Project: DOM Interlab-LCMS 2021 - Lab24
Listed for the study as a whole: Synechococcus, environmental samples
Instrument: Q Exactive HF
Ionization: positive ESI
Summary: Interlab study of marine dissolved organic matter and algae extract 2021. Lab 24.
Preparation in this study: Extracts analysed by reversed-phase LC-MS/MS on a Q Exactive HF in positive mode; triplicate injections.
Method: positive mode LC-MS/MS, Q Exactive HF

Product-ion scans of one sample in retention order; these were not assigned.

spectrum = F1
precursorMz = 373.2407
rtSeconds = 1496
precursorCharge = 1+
69.0701 = 37
81.0699 = 36
95.0856 = 61
101.9831 = 29
123.1169 = 39
135.1166 = 49
217.1951 = 100
235.2058 = 71
242.1106 = 36
288.0188 = 35
304.1691 = 42
305.2134 = 35
335.2560 = 51

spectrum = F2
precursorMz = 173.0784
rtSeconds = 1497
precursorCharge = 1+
60.0503 = 2
95.0856 = 22
109.1013 = 11
141.0914 = 6
173.0786 = 100

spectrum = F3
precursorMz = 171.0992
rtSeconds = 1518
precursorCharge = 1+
53.9930 = 4
54.0267 = 3
55.0546 = 5
59.0788 = 3
67.0800 = 3
69.0700 = 8
79.8738 = 3
83.0857 = 9
89.0710 = 4
97.0649 = 5
107.0855 = 7
111.0440 = 6
121.0709 = 4
125.1327 = 5
136.1555 = 4
153.0912 = 6
154.0867 = 7
171.0993 = 100

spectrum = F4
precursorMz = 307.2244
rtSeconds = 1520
102.0605 = 7
112.9805 = 7
149.0721 = 7
168.0402 = 7
217.0079 = 33
217.7890 = 7
225.8514 = 6
304.1732 = 14
307.2255 = 100

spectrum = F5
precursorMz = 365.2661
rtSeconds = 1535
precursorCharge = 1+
50.0614 = 6
60.0377 = 5
288.0484 = 8
365.2668 = 100

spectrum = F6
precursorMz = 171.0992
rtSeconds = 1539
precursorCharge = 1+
68.0195 = 6
69.0701 = 7
71.0928 = 5
79.0544 = 7
83.0856 = 16
109.0716 = 7
109.1015 = 6
111.0442 = 10
111.0805 = 9
114.9250 = 6
117.8922 = 9
125.0964 = 10
139.9068 = 6
153.0914 = 10
153.9588 = 6
153.9794 = 7
166.1773 = 7
171.0993 = 100

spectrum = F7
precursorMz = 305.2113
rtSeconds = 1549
112.9572 = 4
169.9917 = 4
292.0237 = 3
297.1778 = 3
305.2111 = 100

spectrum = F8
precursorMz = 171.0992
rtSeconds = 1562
69.0700 = 12
71.9695 = 6
83.0856 = 11
89.0711 = 9
93.0698 = 7
97.0647 = 8
111.0441 = 8
125.0963 = 7
153.0908 = 11
153.1275 = 11
171.0993 = 100

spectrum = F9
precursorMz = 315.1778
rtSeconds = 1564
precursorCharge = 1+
55.0452 = 4
69.0699 = 4
81.0699 = 5
95.0858 = 7
105.0795 = 4
127.9838 = 5
133.1015 = 6
137.0963 = 8
217.1254 = 6
217.1956 = 9
218.9171 = 9
235.2062 = 6
283.2092 = 7
295.0240 = 5
304.1618 = 6
315.1779 = 100

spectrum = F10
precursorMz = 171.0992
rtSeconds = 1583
69.0699 = 10
83.0856 = 15
93.0698 = 8
111.0449 = 6
111.0804 = 11
122.1521 = 6
125.0962 = 13
140.0232 = 6
171.0993 = 100

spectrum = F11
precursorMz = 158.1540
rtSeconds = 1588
102.0915 = 17
158.1541 = 100

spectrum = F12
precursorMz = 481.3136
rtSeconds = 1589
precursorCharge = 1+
62.0329 = 6
62.9327 = 5
118.9112 = 6
159.1141 = 8
168.0403 = 6
168.1669 = 7
304.1636 = 11
304.1815 = 7
344.2953 = 6
421.2921 = 18
481.3132 = 100

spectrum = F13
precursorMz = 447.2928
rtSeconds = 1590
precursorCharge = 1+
53.9339 = 4
108.0462 = 5
132.1252 = 5
149.0233 = 10
207.8454 = 4
213.9449 = 5
304.1743 = 15
337.1920 = 4
447.2927 = 100

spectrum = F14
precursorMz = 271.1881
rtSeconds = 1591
151.9741 = 2
171.0630 = 2
181.8689 = 2
192.8882 = 2
271.1882 = 100

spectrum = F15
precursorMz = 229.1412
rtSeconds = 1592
95.0857 = 9
133.1013 = 6
151.1477 = 9
215.1642 = 9
216.8146 = 22
229.1417 = 100

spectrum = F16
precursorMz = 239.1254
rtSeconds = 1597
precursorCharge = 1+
117.9531 = 6
211.9554 = 7
239.1257 = 100

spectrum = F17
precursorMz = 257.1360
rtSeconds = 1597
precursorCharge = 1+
56.9589 = 5
66.0027 = 4
71.9821 = 5
126.9208 = 5
183.2041 = 5
243.1957 = 6
257.1362 = 100

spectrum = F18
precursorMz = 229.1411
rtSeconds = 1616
60.0528 = 5
81.0698 = 6
93.0135 = 5
95.0855 = 8
124.8872 = 6
137.0963 = 8
163.1937 = 6
165.0909 = 6
169.1587 = 6
169.9915 = 6
200.2077 = 6
215.1643 = 10
218.9594 = 15
220.1094 = 6
226.2484 = 6
229.1416 = 100

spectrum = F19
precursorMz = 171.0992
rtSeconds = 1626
60.0385 = 6
69.0700 = 9
83.0856 = 9
111.0807 = 12
125.0962 = 7
153.0909 = 10
171.0993 = 100

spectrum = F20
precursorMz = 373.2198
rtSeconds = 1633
79.1036 = 5
112.9712 = 6
150.0951 = 5
215.7788 = 22
215.7914 = 9
273.2200 = 5
287.7744 = 5
304.1638 = 13
373.2198 = 100

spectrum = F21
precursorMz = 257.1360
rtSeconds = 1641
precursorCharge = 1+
169.0398 = 7
170.8201 = 7
178.9163 = 8
217.9495 = 24
257.1362 = 100

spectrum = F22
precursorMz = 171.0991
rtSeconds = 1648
69.0700 = 8
83.0858 = 12
89.0710 = 7
97.1014 = 7
111.0806 = 7
134.8825 = 6
139.1120 = 12
153.1277 = 7
154.0866 = 9
171.0993 = 100

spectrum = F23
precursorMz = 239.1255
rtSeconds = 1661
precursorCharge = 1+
57.9923 = 5
64.9684 = 8
90.1173 = 6
220.0602 = 11
239.1257 = 100

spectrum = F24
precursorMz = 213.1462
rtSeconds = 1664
93.0205 = 4
100.1109 = 4
189.9982 = 4
213.1462 = 100

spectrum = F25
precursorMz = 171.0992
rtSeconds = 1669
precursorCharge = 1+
59.0329 = 6
60.0371 = 7
69.0701 = 15
83.0857 = 13
89.8671 = 6
111.0445 = 9
111.0807 = 10
122.8484 = 7
125.0965 = 13
138.0139 = 7
153.0909 = 9
163.8376 = 6
171.0992 = 100

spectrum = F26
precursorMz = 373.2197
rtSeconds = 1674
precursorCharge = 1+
63.0173 = 4
63.9915 = 3
248.1204 = 5
304.1677 = 5
373.2201 = 100

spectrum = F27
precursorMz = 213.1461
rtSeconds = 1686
53.9574 = 4
55.0443 = 4
80.9292 = 4
199.9254 = 5
213.1462 = 100

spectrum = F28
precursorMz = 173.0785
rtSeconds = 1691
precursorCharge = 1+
95.0857 = 15
109.1013 = 11
123.0805 = 3
173.0786 = 100

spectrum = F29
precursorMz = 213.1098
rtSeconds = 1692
55.9856 = 7
83.9421 = 10
93.0712 = 11
213.1098 = 100

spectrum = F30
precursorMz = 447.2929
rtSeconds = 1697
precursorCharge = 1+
66.0912 = 5
77.9273 = 5
81.0263 = 5
121.0908 = 6
134.1200 = 7
147.1925 = 5
149.0235 = 8
155.0120 = 5
188.8866 = 5
304.1669 = 11
382.9415 = 5
386.7591 = 5
419.6679 = 6
447.2928 = 100

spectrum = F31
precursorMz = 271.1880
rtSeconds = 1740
65.8825 = 2
120.9078 = 2
171.0628 = 3
271.1881 = 100

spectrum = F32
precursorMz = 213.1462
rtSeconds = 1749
68.0025 = 3
84.0087 = 3
118.8758 = 3
171.8006 = 4
213.1463 = 100

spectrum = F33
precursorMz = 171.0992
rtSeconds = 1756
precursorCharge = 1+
69.0700 = 6
79.9962 = 6
83.0855 = 10
93.0700 = 6
97.0649 = 6
107.0856 = 7
111.0445 = 7
153.0914 = 11
171.0993 = 100

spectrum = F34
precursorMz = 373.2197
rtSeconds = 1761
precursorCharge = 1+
105.8728 = 4
112.0706 = 3
158.0532 = 3
164.9275 = 4
168.9393 = 4
202.7733 = 4
221.8231 = 4
304.1754 = 6
321.7833 = 4
326.3801 = 4
373.2201 = 100

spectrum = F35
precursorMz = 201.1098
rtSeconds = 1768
81.0700 = 9
95.0855 = 5
123.1168 = 16
169.0860 = 5
201.1104 = 100

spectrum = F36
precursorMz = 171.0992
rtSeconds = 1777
55.0546 = 4
69.0700 = 9
83.0856 = 8
84.0956 = 4
89.0711 = 7
107.0857 = 5
111.0440 = 5
111.0804 = 7
125.0963 = 13
153.0912 = 10
153.1274 = 8
171.0993 = 100

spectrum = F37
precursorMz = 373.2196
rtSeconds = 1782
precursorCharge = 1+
110.1358 = 5
121.0328 = 5
161.0583 = 5
254.0844 = 5
255.2322 = 5
304.1654 = 6
355.1022 = 5
355.8788 = 5
373.2196 = 100

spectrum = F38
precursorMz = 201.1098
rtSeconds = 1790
81.0700 = 11
95.0855 = 6
95.9090 = 6
123.0804 = 8
123.1168 = 21
142.0425 = 6
143.0499 = 6
151.0756 = 9
169.0858 = 8
169.1223 = 7
201.1103 = 100

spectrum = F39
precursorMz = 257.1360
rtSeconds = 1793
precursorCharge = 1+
60.9704 = 5
65.0545 = 6
68.0438 = 6
68.9347 = 6
71.0538 = 5
114.8819 = 7
165.0446 = 7
168.2137 = 6
219.2181 = 17
257.1363 = 100

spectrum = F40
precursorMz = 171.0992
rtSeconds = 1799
69.0700 = 9
73.9412 = 6
83.0855 = 8
97.0650 = 7
103.9364 = 5
107.0857 = 8
107.8949 = 5
111.0808 = 10
142.9829 = 5
153.0912 = 8
154.0865 = 10
171.0992 = 100

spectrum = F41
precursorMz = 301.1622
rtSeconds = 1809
74.1037 = 5
255.1565 = 9
272.0172 = 5
301.1624 = 100

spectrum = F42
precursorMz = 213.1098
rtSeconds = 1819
117.0646 = 8
133.9796 = 9
153.0905 = 10
195.1374 = 11
213.1100 = 100

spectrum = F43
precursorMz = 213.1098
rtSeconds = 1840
80.0015 = 8
128.0466 = 9
191.9871 = 8
213.1098 = 100

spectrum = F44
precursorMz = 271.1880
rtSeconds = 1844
57.0703 = 2
103.0756 = 2
117.0914 = 2
171.0632 = 3
203.9665 = 2
271.1884 = 100

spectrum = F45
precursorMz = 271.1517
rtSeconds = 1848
76.8892 = 6
103.0488 = 7
170.0049 = 9
171.1375 = 7
271.1523 = 100

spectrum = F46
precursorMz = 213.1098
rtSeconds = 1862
122.8469 = 7
204.8776 = 9
213.1102 = 100

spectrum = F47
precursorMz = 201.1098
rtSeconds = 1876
67.0545 = 6
71.9188 = 5
115.0675 = 4
123.0738 = 4
123.0803 = 6
123.1170 = 12
133.1016 = 5
141.9289 = 5
156.8921 = 7
201.1103 = 100

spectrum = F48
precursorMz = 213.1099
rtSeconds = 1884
87.0511 = 6
90.0553 = 6
112.0708 = 6
123.9478 = 6
203.0503 = 7
213.1102 = 100

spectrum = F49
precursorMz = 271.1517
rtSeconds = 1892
58.0497 = 5
104.9783 = 5
135.1678 = 5
271.1523 = 100

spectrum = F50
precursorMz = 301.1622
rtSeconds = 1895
55.8925 = 6
60.0778 = 7
74.0662 = 6
188.2417 = 6
202.0174 = 7
204.9052 = 8
216.8021 = 30
237.2163 = 7
255.1582 = 8
255.3099 = 7
301.1620 = 100

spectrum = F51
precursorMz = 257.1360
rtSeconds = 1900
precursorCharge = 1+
75.0394 = 5
150.1434 = 6
219.1326 = 11
257.1365 = 100
